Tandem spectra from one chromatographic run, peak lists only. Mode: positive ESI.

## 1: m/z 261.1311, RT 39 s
strong (>30%): 261.130
weak (<5%): 86.096 95.085 157.047 171.063 172.043 219.134 229.068 243.048 243.111

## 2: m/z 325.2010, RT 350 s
strong (>30%): 107.085 133.101 159.117 165.091 187.112 205.122 233.117 261.149 289.144 307.154

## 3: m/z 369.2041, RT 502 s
strong (>30%): 95.086 369.201
medium (5-30%): 81.070 93.070 95.049 101.060 107.086 109.101 119.086 133.101

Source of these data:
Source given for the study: environmental samples
Mass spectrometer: Q Exactive
Study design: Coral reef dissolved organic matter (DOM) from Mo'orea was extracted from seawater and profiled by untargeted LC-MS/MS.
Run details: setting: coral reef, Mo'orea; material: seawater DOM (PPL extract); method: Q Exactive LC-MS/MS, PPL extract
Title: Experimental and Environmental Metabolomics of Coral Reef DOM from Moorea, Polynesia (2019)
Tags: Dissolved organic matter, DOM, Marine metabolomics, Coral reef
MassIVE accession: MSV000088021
